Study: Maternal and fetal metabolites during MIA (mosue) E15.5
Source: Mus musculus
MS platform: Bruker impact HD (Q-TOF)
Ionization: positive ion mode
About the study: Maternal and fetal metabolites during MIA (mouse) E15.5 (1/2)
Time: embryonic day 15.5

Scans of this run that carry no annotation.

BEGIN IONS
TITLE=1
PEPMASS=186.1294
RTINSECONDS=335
75.024 9
86.064 19
91.050 11
98.975 8
103.021 14
107.052 18
113.032 11
117.958 14
127.095 26
129.964 11
135.001 12
139.018 13
140.002 55
140.996 14
143.091 12
143.996 10
144.984 20
145.098 37
146.020 48
158.011 22
161.095 12
161.963 10
162.995 19
163.015 18
163.091 11
163.114 100
163.935 10
164.028 19
164.109 14
168.102 9
171.084 10
173.004 11
180.013 9
181.027 12
181.125 21
186.131 88
END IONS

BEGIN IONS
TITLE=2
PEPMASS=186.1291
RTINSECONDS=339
84.959 10
97.995 13
98.977 16
101.013 6
116.984 19
117.061 7
120.978 7
127.090 20
131.083 6
141.014 4
143.954 7
143.996 13
144.065 6
144.971 14
145.094 5
146.022 8
153.008 5
156.048 10
157.990 6
158.013 7
162.007 5
162.983 9
163.015 16
163.114 100
164.028 7
164.113 22
171.134 6
175.063 8
181.021 17
181.126 10
184.105 7
END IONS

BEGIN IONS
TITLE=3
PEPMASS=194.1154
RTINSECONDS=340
83.058 6
99.976 5
110.029 3
123.995 6
133.082 4
135.001 4
135.041 3
136.048 4
153.978 3
162.009 5
167.070 6
176.896 5
176.956 7
176.992 7
179.090 7
181.042 7
182.063 5
183.006 7
188.964 6
194.117 100
END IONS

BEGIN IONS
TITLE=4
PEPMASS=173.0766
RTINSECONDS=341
121.006 10
131.926 20
132.002 13
132.989 8
133.963 11
148.986 7
150.005 8
150.038 14
151.017 13
155.044 8
156.987 9
157.009 9
163.004 11
165.010 12
173.077 100
END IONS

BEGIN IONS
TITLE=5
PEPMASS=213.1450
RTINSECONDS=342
80.945 6
117.995 7
125.986 16
130.083 17
131.928 3
132.957 17
142.952 9
145.033 5
149.934 8
150.966 15
158.972 8
161.131 7
165.007 12
169.053 7
171.989 13
172.960 9
173.909 4
173.962 9
176.935 3
183.111 5
195.078 5
207.028 7
209.982 4
213.146 100
END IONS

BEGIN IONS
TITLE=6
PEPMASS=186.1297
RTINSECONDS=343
75.026 10
76.026 11
78.007 16
84.957 12
98.956 9
98.974 35
101.999 12
109.953 12
110.009 8
116.030 13
125.981 6
126.038 7
127.091 24
128.956 6
134.994 19
137.962 7
140.002 25
144.986 11
146.021 30
154.049 11
158.011 17
161.096 7
162.037 7
163.016 10
163.111 100
163.965 7
164.030 41
164.061 14
167.066 8
176.022 12
177.135 10
180.994 13
181.105 7
181.126 17
183.014 5
186.129 42
END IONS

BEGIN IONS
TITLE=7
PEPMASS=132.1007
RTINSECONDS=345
86.096 100
89.009 16
100.947 10
101.008 18
109.006 6
113.958 12
120.050 12
122.011 13
132.099 78
END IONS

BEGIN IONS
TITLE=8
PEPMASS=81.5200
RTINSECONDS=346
76.515 10
79.017 100
79.079 5
79.412 4
END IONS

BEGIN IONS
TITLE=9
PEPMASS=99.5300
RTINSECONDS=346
87.004 100
88.022 44
96.007 36
97.008 7
END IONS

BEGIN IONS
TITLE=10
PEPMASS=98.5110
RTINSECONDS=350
77.999 50
81.995 15
82.997 36
87.004 100
96.018 45
END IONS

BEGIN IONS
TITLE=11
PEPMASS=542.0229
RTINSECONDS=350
128.983 8
131.050 7
238.964 8
319.932 8
321.927 20
342.915 9
371.043 8
372.872 7
377.466 8
377.981 7
385.392 7
395.485 18
401.018 7
413.962 7
422.963 8
424.020 8
429.652 9
433.480 9
433.956 8
451.492 21
453.946 15
454.928 15
469.113 8
481.979 7
489.487 18
498.440 8
498.493 100
498.723 8
498.992 19
499.850 9
500.987 13
507.499 90
508.013 29
509.997 46
510.493 9
528.504 8
END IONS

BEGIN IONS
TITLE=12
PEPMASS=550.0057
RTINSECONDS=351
114.035 10
115.958 22
120.082 11
171.115 10
177.096 14
202.104 11
232.776 12
237.933 12
256.965 12
268.913 13
273.256 14
308.307 10
365.336 13
366.077 16
413.997 13
476.951 16
484.984 11
490.165 11
519.510 22
523.385 12
523.461 10
526.057 10
526.497 47
526.996 100
527.984 26
529.494 15
531.515 47
531.615 14
531.747 11
531.999 27
535.409 14
535.496 11
537.987 13
538.504 12
540.516 19
541.010 11
END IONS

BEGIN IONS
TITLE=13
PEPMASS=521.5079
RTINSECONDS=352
95.010 13
99.005 11
218.060 11
219.067 13
238.924 14
243.095 10
278.984 14
290.981 14
310.977 19
316.943 10
328.032 11
337.067 10
346.978 15
347.381 11
358.941 11
382.448 12
386.476 11
395.487 25
411.937 13
414.975 10
416.019 13
423.962 12
427.109 10
433.980 13
434.144 13
436.900 11
451.485 14
474.917 23
477.029 10
480.799 16
498.489 100
498.994 28
499.509 27
507.497 69
507.964 13
507.997 18
END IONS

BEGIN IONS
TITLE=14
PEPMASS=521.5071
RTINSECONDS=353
132.044 8
168.976 11
179.021 15
219.918 13
224.026 11
227.926 11
247.933 14
265.028 9
291.125 13
307.163 11
321.930 14
327.890 11
334.919 12
347.864 9
355.944 11
363.057 9
369.973 10
372.934 11
380.740 14
395.482 9
398.255 9
400.005 9
404.492 11
409.988 12
411.047 9
417.088 10
427.396 10
432.429 14
474.004 9
482.057 9
485.246 9
498.491 100
499.985 9
506.263 9
507.497 52
508.006 43
END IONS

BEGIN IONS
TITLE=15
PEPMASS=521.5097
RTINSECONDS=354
162.996 12
218.981 10
232.908 21
239.125 12
260.095 12
262.905 10
293.043 12
312.302 12
314.060 10
327.891 11
331.990 10
332.956 11
337.187 14
340.003 11
341.943 10
344.082 11
346.180 17
350.972 14
354.900 14
376.454 10
401.216 14
402.102 13
403.972 11
404.962 14
433.945 17
437.234 14
451.982 9
464.210 10
465.265 11
468.254 11
478.404 12
489.475 10
498.341 11
498.486 62
501.183 9
507.501 100
END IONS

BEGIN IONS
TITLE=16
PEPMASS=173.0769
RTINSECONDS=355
85.025 5
90.903 6
113.938 4
113.961 7
118.911 5
122.020 7
130.992 7
131.930 12
131.992 6
139.018 5
141.057 3
149.989 7
150.970 6
150.990 8
151.936 4
156.078 8
167.012 8
173.075 100
END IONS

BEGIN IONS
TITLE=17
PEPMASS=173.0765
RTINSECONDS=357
104.013 7
113.033 6
127.998 5
130.986 8
131.926 17
131.949 7
132.930 5
133.023 6
149.933 7
149.963 6
150.009 6
151.015 8
166.998 6
171.067 5
173.077 100
END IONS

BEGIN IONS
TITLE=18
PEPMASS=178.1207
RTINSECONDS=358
82.957 4
91.051 26
100.118 5
119.049 7
126.984 5
135.927 15
140.997 7
159.006 10
172.942 6
178.121 100
END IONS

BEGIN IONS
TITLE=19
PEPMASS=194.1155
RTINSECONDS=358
81.960 10
84.079 13
87.041 13
122.985 13
123.043 11
130.999 13
134.069 11
135.043 39
142.072 15
151.066 7
151.948 5
152.926 9
161.058 8
161.089 11
162.062 11
169.994 6
170.980 19
171.966 7
171.988 12
178.121 11
181.126 16
187.987 6
194.116 100
END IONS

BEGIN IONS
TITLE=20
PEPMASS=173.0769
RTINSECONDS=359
74.929 6
114.088 6
123.118 5
131.929 25
132.000 15
148.947 5
149.956 6
150.016 5
152.043 9
155.109 6
155.970 6
173.077 100
END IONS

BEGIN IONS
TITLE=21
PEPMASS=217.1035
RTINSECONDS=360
74.929 8
86.959 11
91.053 7
98.974 7
98.995 11
128.979 7
134.880 8
135.925 4
139.998 5
140.995 9
150.980 9
151.941 9
155.969 7
156.979 5
166.002 9
176.021 5
179.083 5
193.964 5
199.034 4
217.101 100
END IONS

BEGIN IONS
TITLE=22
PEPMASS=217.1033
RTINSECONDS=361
98.973 7
105.067 9
116.988 6
131.024 8
133.924 11
134.960 7
140.002 8
141.000 8
141.064 7
150.036 7
152.128 3
158.084 5
158.994 6
176.904 7
176.932 12
183.017 6
187.003 5
192.961 4
194.971 4
195.130 6
201.107 5
207.000 4
211.940 3
217.102 100
END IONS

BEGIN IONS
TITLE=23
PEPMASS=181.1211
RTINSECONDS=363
80.948 4
95.087 4
98.974 14
99.974 4
107.083 8
116.985 9
121.030 6
121.063 10
125.062 5
129.975 3
131.002 3
134.072 3
134.924 2
134.987 4
138.043 4
139.079 5
140.003 7
140.951 3
141.015 6
141.960 5
150.960 4
153.029 7
157.015 4
158.016 17
158.076 7
163.093 5
163.112 6
181.120 100
END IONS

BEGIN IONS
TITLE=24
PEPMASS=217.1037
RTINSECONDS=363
132.960 5
140.008 16
142.950 8
153.975 8
155.972 14
158.014 11
159.008 14
168.980 9
174.950 10
176.029 5
177.004 4
185.963 6
191.133 10
191.985 9
193.020 6
209.985 6
212.000 7
212.995 7
217.105 100
END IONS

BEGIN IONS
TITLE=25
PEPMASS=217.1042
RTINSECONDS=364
74.927 57
121.990 60
133.971 50
135.004 75
174.933 60
174.954 100
176.026 57
176.930 57
176.989 60
184.970 70
188.054 42
192.970 68
194.982 55
213.963 32
END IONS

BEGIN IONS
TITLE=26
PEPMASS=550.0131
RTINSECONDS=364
115.950 19
116.910 14
130.999 14
156.905 14
248.044 16
273.936 15
322.931 15
327.997 13
362.332 12
368.982 20
370.085 12
380.739 15
404.873 13
412.913 12
427.052 14
433.302 12
433.950 16
442.994 14
487.948 14
493.283 11
504.897 12
510.502 12
519.492 19
522.947 21
525.988 30
526.505 18
526.738 14
526.991 100
527.473 48
527.552 15
531.506 25
536.986 13
538.484 28
540.995 16
547.789 12
548.203 16
END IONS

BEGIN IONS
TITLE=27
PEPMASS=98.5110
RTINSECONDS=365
82.064 42
87.001 50
96.008 100
END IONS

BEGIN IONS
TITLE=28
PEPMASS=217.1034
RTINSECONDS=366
114.948 9
116.105 8
133.955 11
136.932 10
139.078 8
139.997 8
158.010 11
158.134 6
159.067 8
171.089 8
175.908 5
177.073 9
181.028 9
190.014 9
192.974 9
193.002 4
193.105 9
217.103 100
END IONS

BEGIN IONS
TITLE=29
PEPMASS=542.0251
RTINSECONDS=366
95.010 6
138.051 7
167.953 7
192.107 8
200.814 11
242.154 7
330.988 7
353.969 7
377.466 7
395.483 9
438.982 7
442.477 12
451.496 10
473.974 9
474.102 8
478.971 8
489.494 11
492.455 9
493.009 9
494.199 11
498.442 7
498.492 100
498.728 10
498.995 18
499.115 7
500.967 10
504.388 8
507.402 11
507.491 73
508.499 16
510.004 55
510.501 13
519.000 20
524.048 10
526.251 8
527.908 7
END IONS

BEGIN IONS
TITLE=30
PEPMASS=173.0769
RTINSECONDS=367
90.903 7
114.086 7
132.004 13
132.957 7
133.925 6
136.929 9
137.093 10
137.965 9
149.004 10
149.938 17
149.957 8
150.014 5
154.977 6
155.103 9
155.955 5
167.014 8
173.075 100
END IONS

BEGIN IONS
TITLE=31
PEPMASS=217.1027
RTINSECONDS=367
85.025 5
112.922 8
116.069 5
116.980 3
140.002 21
149.958 4
155.981 8
158.016 11
169.102 6
169.981 6
174.953 4
174.991 6
177.003 5
189.991 7
192.959 4
199.048 8
206.093 9
217.104 100
END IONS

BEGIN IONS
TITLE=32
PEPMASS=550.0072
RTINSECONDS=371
99.991 10
115.961 16
129.064 11
175.111 9
177.133 9
203.992 11
229.921 11
245.036 10
247.927 10
304.206 13
337.081 12
350.902 9
401.147 9
430.125 13
431.984 10
450.046 10
464.865 9
470.418 10
480.237 13
500.340 14
506.304 14
508.939 11
519.497 32
520.006 13
525.997 18
526.504 20
526.996 100
527.378 14
527.497 10
528.518 10
528.972 10
531.445 12
531.509 21
538.508 14
540.503 16
541.009 16
END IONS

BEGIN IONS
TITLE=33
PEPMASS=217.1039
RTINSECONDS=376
116.982 9
128.979 8
133.922 7
133.954 8
134.921 6
143.951 6
158.928 9
159.003 15
172.946 10
175.909 5
176.956 9
186.926 13
189.978 9
192.975 11
209.108 8
217.102 100
END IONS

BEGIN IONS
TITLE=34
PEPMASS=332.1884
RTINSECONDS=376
85.063 5
86.005 5
106.004 4
107.084 4
109.103 3
110.104 4
119.085 6
125.041 3
129.027 5
132.010 5
135.075 5
136.104 4
151.056 4
154.120 14
160.038 4
172.133 3
176.888 4
195.047 4
195.080 6
201.045 4
212.121 4
222.959 3
230.070 4
230.119 12
230.197 4
235.039 4
249.059 4
258.113 5
259.098 3
266.988 4
272.142 4
287.186 3
307.004 4
314.097 5
320.887 5
332.189 100
END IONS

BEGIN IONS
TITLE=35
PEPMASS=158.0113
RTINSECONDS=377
84.042 32
98.974 69
116.985 100
124.043 29
125.002 42
148.008 23
158.013 65
END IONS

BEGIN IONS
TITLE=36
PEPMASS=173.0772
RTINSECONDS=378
79.052 7
90.945 5
111.082 4
119.081 7
130.966 4
130.982 7
131.925 5
131.948 9
132.001 6
132.956 4
138.063 6
138.963 7
145.047 7
148.096 4
148.998 6
149.938 16
150.001 7
151.935 5
173.078 100
END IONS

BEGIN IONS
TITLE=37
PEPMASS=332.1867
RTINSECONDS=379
80.949 10
85.063 7
93.065 8
116.069 9
123.041 6
125.933 7
127.974 6
135.077 6
138.076 8
153.941 6
154.126 8
155.125 12
168.862 7
174.050 6
184.983 6
197.092 6
207.128 6
208.117 7
212.108 10
228.964 8
240.996 6
255.075 7
268.066 7
273.964 6
286.189 10
286.927 8
288.177 6
288.946 7
290.836 10
290.951 7
303.028 10
309.155 7
315.244 8
317.064 8
324.941 7
332.191 100
END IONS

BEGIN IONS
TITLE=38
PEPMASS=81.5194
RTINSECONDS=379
76.515 23
79.016 100
79.048 5
END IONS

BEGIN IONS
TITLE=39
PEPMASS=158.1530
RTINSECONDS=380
74.923 4
90.967 9
98.973 11
115.964 7
116.983 7
124.998 9
133.046 10
139.066 9
140.000 19
158.152 100
END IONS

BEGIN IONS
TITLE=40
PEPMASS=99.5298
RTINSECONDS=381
87.003 100
88.021 30
90.008 21
90.947 29
96.009 18
97.009 14
END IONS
